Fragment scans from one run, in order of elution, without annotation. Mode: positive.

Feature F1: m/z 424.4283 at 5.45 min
#Product m/z	Int.
59.0625	52
239.1534	8
239.1614	9
323.2312	28
364.2458	18
364.3563	7
389.2598	2
407.3882	14
424.4234	100

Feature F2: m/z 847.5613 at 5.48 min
#Product m/z	Int.
219.1716	5
552.3409	11
574.2670	1
580.3535	2
606.2831	2
612.3787	2
630.3063	1
664.5097	2
686.3867	4
718.4060	2
770.4620	1
770.5182	10
774.4819	3
787.5162	6
787.5477	2
787.5697	3
830.5307	15
847.5600	100

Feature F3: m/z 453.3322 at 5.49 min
#Product m/z	Int.
59.0617	2
88.1144	1
102.1314	2
123.1186	1
187.0328	16
352.3571	3
435.3776	15
436.3888	2
453.3361	100

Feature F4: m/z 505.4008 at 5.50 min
#Product m/z	Int.
59.0617	50
165.0903	6
167.0701	11
193.0887	2
205.1223	3
217.1159	2
364.2692	3
391.2935	4
392.3002	3
445.3538	6
445.3669	4
445.3804	5
447.3790	6
457.3501	7
463.4083	3
470.3719	7
470.3901	6
505.3944	100

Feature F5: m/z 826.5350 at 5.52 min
#Product m/z	Int.
184.0734	2
621.4933	1
643.4709	11
767.4647	12
808.5898	6
826.5417	100

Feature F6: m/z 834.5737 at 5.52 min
#Product m/z	Int.
184.0724	6
313.2757	17
385.2785	8
427.3832	9
444.3999	6
469.3636	3
489.3022	5
593.4672	4
641.5136	10
649.4950	8
649.5262	44
752.5277	17
774.5683	4
776.4983	4
776.5414	6
817.4462	4
817.5242	3
834.5727	100

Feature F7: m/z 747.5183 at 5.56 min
#Product m/z	Int.
184.0723	9
301.1410	100
469.3649	65
689.5582	43
747.5206	61

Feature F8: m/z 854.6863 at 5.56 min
#Product m/z	Int.
149.0229	11
167.0359	4
184.0724	77
279.1623	7
391.2832	100
408.3124	7
429.3769	26
447.3626	3
591.3997	6
796.5607	3

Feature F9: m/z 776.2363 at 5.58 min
#Product m/z	Int.
184.0736	5
223.0602	3
266.9976	4
281.0493	9
297.0834	4
341.0203	9
355.0712	27
371.1021	27
429.0904	13
445.1229	18
503.1053	14
519.1218	2
593.4545	23
717.4473	25
730.5414	7
741.1898	7
741.2256	2
776.2353	100

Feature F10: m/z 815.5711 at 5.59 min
#Product m/z	Int.
184.0724	4
219.1736	31
233.1891	13
362.1707	2
643.4760	4
730.5333	2
752.5157	2
756.4629	1
757.5524	3
767.4578	4
767.4905	1
798.5464	9
802.5416	2
803.5333	3
804.5540	32
815.5651	100

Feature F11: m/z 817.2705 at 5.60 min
#Product m/z	Int.
59.0609	7
179.1041	21
184.0724	28
219.1738	59
470.2203	7
470.2473	5
526.3026	6
632.3209	6
632.3643	5
688.3937	9
730.5414	100
744.4668	7
800.5262	30
804.5491	5
805.5637	15
806.5597	8
807.5669	7
817.2639	96

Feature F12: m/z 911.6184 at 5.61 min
#Product m/z	Int.
435.1992	1
516.3099	1
517.3157	1
643.4749	2
753.5353	1
767.4669	3
826.5427	21
827.5432	1
829.5300	1
853.5842	1
867.5390	10
867.6013	1
908.7083	1
911.6185	100

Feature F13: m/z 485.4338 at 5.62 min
#Product m/z	Int.
59.0623	28
88.1070	2
119.0827	2
301.1459	9
384.3395	1
485.4341	100

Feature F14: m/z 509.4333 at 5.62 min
#Product m/z	Int.
59.0618	29
118.1281	2
119.0286	7
165.1006	1
177.0943	9
187.0299	2
191.1057	4
293.2247	3
301.1414	4
367.1917	2
409.3230	2
451.3753	25
451.4038	5
473.4219	3
509.4360	100

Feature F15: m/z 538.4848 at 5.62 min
#Product m/z	Int.
88.1121	41
177.0651	6
237.1496	4
283.0561	6
435.1857	12
451.3699	25
451.3898	36
480.2477	15
503.4523	7
521.1398	4
521.4473	11
538.4844	100

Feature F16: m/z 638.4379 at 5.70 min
#Product m/z	Int.
88.1118	11
279.1152	5
335.1751	4
453.1190	4
509.1873	19
565.2467	17
621.3142	100
638.4345	54

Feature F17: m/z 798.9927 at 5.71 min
#Product m/z	Int.
149.0249	12
184.0739	100
185.0739	7
219.1859	8
391.2734	20
391.2917	36
496.3291	23
591.4741	10
719.4410	7
778.5536	4
779.5504	26
780.5713	36

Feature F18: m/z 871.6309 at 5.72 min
#Product m/z	Int.
88.0790	2
88.1125	12
184.0753	2
756.5605	12
757.5521	1
783.5851	1
784.5558	1
784.5749	1
803.5357	2
811.4737	1
811.5332	1
812.4926	1
854.5568	2
868.8033	1
868.8906	1
871.6276	100

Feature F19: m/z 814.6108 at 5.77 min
#Product m/z	Int.
184.0733	11
756.5573	100
814.6037	27

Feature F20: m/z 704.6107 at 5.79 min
#Product m/z	Int.
184.0728	100
185.0758	26
686.5667	7
702.3361	3

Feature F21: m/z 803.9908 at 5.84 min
#Product m/z	Int.
184.0725	100
219.1747	22
220.1774	20
619.4678	6
620.4745	52
621.4771	9
703.5742	28
743.4717	7
744.4682	51
745.4794	9
745.5580	9
778.5435	12
779.5338	6
780.5592	9
781.5568	5
782.5604	7
783.5668	9
786.5298	7

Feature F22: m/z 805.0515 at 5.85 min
#Product m/z	Int.
184.0726	100
185.0768	6
621.4824	19
622.4852	6
645.4773	5
703.5787	35
704.5784	7
725.5579	13
743.4688	6
744.4691	5
745.4777	15
746.4734	6
779.5445	5
780.5536	33
781.5627	27
802.5441	35
803.5408	33
805.0591	24

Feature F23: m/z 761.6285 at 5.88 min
#Product m/z	Int.
184.0732	21
703.5796	100
761.6259	26

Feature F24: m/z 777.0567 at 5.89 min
#Product m/z	Int.
184.0747	4
542.4893	10
645.4897	12
666.4885	18
725.5548	100
726.5764	3
769.4792	13
777.0566	22

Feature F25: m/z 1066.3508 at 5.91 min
#Product m/z	Int.
184.0727	16
666.4812	14
667.5070	4
703.5762	100
704.5814	68
704.6364	3
725.5569	84
725.6069	6
726.5617	28
804.5730	7
806.5611	5
828.5448	3
1066.3619	62

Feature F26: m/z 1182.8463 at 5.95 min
#Product m/z	Int.
621.4911	4
622.4933	3
719.4698	4
745.4813	7
746.4789	4
756.5604	9
778.5388	59
779.5389	29
780.5645	3
782.5458	3
782.5764	11
783.5870	3
804.5534	100
805.5590	51
806.5712	10
807.5721	3
828.5562	6

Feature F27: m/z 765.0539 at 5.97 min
#Product m/z	Int.
184.0727	14
706.5385	8
725.5516	11
756.5566	100
765.0535	3

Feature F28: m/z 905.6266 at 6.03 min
#Product m/z	Int.
341.3062	5
342.3099	4
627.5372	30
628.5399	100
888.5724	22

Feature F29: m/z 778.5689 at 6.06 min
#Product m/z	Int.
146.9811	9
184.0730	16
573.4890	14
595.4680	88
637.5189	15
719.4622	100
732.5701	5
733.5669	8
743.6063	5

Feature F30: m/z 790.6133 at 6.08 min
#Product m/z	Int.
184.0731	13
369.3513	33
404.3896	14
732.5572	100

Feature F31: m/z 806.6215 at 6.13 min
#Product m/z	Int.
86.0970	6
124.9996	13
184.0727	100
184.8559	13
185.0644	5
478.3309	4
496.3418	12
550.3325	5
623.5070	4
804.0034	41

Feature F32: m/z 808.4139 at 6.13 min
#Product m/z	Int.
86.0975	3
124.9998	8
184.0730	100
185.0757	46
186.0774	23
806.0046	13

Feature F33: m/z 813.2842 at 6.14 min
#Product m/z	Int.
184.0715	20
185.0759	9
186.0779	12
341.3030	7
341.3146	10
342.3045	14
624.5240	4
627.5356	54
628.5366	100
629.5037	14
630.5162	29
754.4940	8
756.5301	5
757.5259	5
757.5960	9
806.5769	6
807.5657	7
808.5825	38

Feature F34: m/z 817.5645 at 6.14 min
#Product m/z	Int.
184.0730	17
645.4869	15
769.4807	18
806.5739	100
807.5720	13
808.5824	4
809.5883	4

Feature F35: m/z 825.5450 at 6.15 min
#Product m/z	Int.
184.0721	1
367.1921	1
419.2581	1
478.2587	1
478.3318	10
514.3015	1
550.3328	10
551.3421	1
623.5110	4
624.5147	1
661.4267	1
697.4251	5
712.2687	1
785.4564	2
806.5751	4
807.5879	1
822.9130	1
825.5478	100

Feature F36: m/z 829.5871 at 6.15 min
#Product m/z	Int.
624.5098	10
645.4890	15
646.4919	76
769.4808	11
770.4863	100
826.9153	4

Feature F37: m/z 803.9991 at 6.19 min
#Product m/z	Int.
184.0730	49
185.0759	4
599.5044	3
621.4896	37
745.4799	49
758.5734	29
782.5717	83
783.5743	100
784.5799	35

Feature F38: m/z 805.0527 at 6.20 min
#Product m/z	Int.
146.9817	6
184.0732	34
313.2718	3
599.5077	9
621.4863	100
622.4907	41
717.5941	10
745.4771	91
746.4847	44
758.5737	22
759.5783	37
760.5789	14
782.5696	14
783.5804	14
784.5812	14
785.5794	6
805.0604	9

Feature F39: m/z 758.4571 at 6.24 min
#Product m/z	Int.
86.0974	5
125.0000	13
184.0732	100
184.8570	6
184.9664	5
185.0656	10
185.1687	7
478.3326	3
496.3431	12
502.3318	4
575.5053	5
756.1585	30

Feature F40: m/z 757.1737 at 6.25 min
#Product m/z	Int.
166.0647	4
184.0731	100
185.0764	9

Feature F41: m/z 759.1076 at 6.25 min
#Product m/z	Int.
86.0968	4
124.9990	9
184.0721	100
185.0745	14
496.3399	3
756.1525	3
757.1542	4

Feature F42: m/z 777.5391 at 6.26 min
#Product m/z	Int.
184.0747	2
476.3162	1
478.3348	9
502.3000	1
502.3302	10
521.3166	1
575.4923	4
575.5215	3
637.4230	2
649.4116	1
649.4403	1
649.9172	1
664.2751	1
737.4512	3
758.5537	1
758.5875	3
759.5734	1
777.5470	100

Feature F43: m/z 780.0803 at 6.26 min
#Product m/z	Int.
184.0726	27
185.0766	4
575.5042	4
597.4893	13
721.4805	20
758.5735	69
759.5787	100
760.5797	46

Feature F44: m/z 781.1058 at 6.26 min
#Product m/z	Int.
146.9811	13
184.0714	27
185.0785	3
465.2335	5
575.5082	23
576.4967	8
597.4833	77
598.4916	41
621.4952	3
721.4864	100
722.4832	62
745.4865	3
758.5767	31
759.5710	17
760.5839	25
761.5423	3
761.5873	19
762.5839	6

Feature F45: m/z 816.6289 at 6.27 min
#Product m/z	Int.
184.0726	12
758.5727	100
816.6266	23

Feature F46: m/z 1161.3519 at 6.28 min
#Product m/z	Int.
184.0730	18
597.4814	5
721.4746	8
722.4683	5
758.5738	100
759.5775	52
760.5627	10
760.6001	6
780.5531	84
781.5560	68
782.5704	98
783.5754	33
784.5817	7
804.5559	44
805.5561	35
806.5620	18
832.5658	4
1161.3490	71

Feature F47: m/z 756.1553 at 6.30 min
#Product m/z	Int.
125.0020	4
184.0720	100
287.2412	4
615.5382	4
753.5733	6

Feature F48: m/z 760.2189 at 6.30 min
#Product m/z	Int.
124.9996	6
184.0726	100
185.0755	37
186.0772	12
758.1525	4

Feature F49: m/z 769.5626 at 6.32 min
#Product m/z	Int.
184.0726	20
194.0578	3
575.5008	3
576.5073	4
597.4834	9
600.5133	3
721.4803	15
758.5728	100
759.5701	4
769.5628	81

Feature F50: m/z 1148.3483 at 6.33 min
#Product m/z	Int.
184.0729	4
721.4622	5
758.5701	71
759.5840	3
780.5544	100
781.5494	6
1148.3474	22

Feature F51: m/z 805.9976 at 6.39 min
#Product m/z	Int.
184.0728	67
185.0763	3
601.5270	5
623.5031	24
747.4972	30
747.5787	9
784.5886	82
785.5923	100
786.5984	29

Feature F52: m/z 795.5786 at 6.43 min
#Product m/z	Int.
184.0724	16
623.5043	8
626.5273	4
747.4942	12
784.5909	100
785.5953	6
795.5833	50

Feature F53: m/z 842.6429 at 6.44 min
#Product m/z	Int.
184.0728	11
784.5892	100
842.6343	40

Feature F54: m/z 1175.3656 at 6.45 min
#Product m/z	Int.
184.0724	16
746.5822	9
758.5792	37
759.5774	36
780.5302	12
780.5562	14
781.5506	9
781.5696	10
782.5782	28
784.5927	100
784.6331	9
785.5917	60
806.5445	9
806.5821	59
807.5787	63
808.5588	13
808.5984	25
1175.3657	87

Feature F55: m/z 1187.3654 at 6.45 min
#Product m/z	Int.
184.0716	4
747.4944	6
784.5884	71
785.5927	6
806.5703	100
807.5726	10
1187.3716	26

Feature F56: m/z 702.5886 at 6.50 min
#Product m/z	Int.
256.2672	7
284.2949	8
369.3315	3
522.5282	59
540.5347	100
684.5956	6
702.5884	64

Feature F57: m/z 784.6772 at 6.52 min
#Product m/z	Int.
86.0968	4
124.9989	9
184.0722	100
184.9606	5
496.3391	6
782.0854	19

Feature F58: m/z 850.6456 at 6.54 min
#Product m/z	Int.
184.0730	12
792.5957	100

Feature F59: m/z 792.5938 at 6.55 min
#Product m/z	Int.
184.0728	20
651.5373	3
734.5730	31
792.5939	100

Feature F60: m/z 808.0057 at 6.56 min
#Product m/z	Int.
184.0726	100

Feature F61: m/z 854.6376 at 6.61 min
#Product m/z	Int.
184.0721	11
796.5871	100

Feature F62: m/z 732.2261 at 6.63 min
#Product m/z	Int.
184.0730	100
185.0769	12

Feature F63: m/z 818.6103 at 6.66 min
#Product m/z	Int.
184.0726	17
760.5876	100
818.6174	62

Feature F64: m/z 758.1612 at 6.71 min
#Product m/z	Int.
184.0734	100
185.0772	4

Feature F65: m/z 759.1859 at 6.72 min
#Product m/z	Int.
184.0733	100
185.0752	14

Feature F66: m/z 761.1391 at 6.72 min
#Product m/z	Int.
86.0971	4
124.9998	8
184.0731	100
185.0755	15
758.1590	4
759.1608	5

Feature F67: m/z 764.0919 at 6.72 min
#Product m/z	Int.
124.9996	4
184.0732	100
185.0769	41
186.0783	30
187.0797	5
579.5358	38
760.5957	3
761.1611	4
761.6008	6

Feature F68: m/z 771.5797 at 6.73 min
#Product m/z	Int.
184.0732	71
185.0764	9
577.5186	3
599.5067	9
723.5004	14
760.5895	100
761.5919	6

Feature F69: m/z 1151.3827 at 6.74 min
#Product m/z	Int.
184.0726	5
723.4882	5
760.5871	100
761.5944	13
774.6047	4
782.5722	100
783.5679	6
783.6107	3
1151.3776	22

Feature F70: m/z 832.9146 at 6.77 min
#Product m/z	Int.
146.9798	6
184.0720	75
625.5192	9
627.5313	8
649.5187	72
673.5183	16
749.5105	17
760.5905	6
773.5093	74
797.5129	19
798.5277	7
808.5852	100
809.5838	32
810.5961	7
811.6108	20
812.5861	6
812.6191	15
813.6160	8

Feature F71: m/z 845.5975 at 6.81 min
#Product m/z	Int.
184.0731	10
786.6084	8
787.6094	100

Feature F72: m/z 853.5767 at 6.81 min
#Product m/z	Int.
184.0742	13
711.4152	21
787.5942	3
793.6423	9
795.6515	3
797.5975	36
797.6294	3
853.5714	100

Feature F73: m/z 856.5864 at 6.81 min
#Product m/z	Int.
184.0718	2
651.5353	1
673.5182	11
797.5137	13
798.6047	1
811.6006	2
834.5851	1
835.5876	1
856.5916	100

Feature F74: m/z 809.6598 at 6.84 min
#Product m/z	Int.
146.9817	3
184.0730	100
604.5403	5
625.5212	8
626.5230	22
649.5218	5
749.5118	9
750.5145	36
773.5165	8
786.6055	50
787.6094	5
808.0206	4

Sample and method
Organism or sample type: Mus musculus
Time: 24 weeks of age
Material: plasma
Strain: C57BL/6
Treatment: high-fat diet, diet reversed to control
Project: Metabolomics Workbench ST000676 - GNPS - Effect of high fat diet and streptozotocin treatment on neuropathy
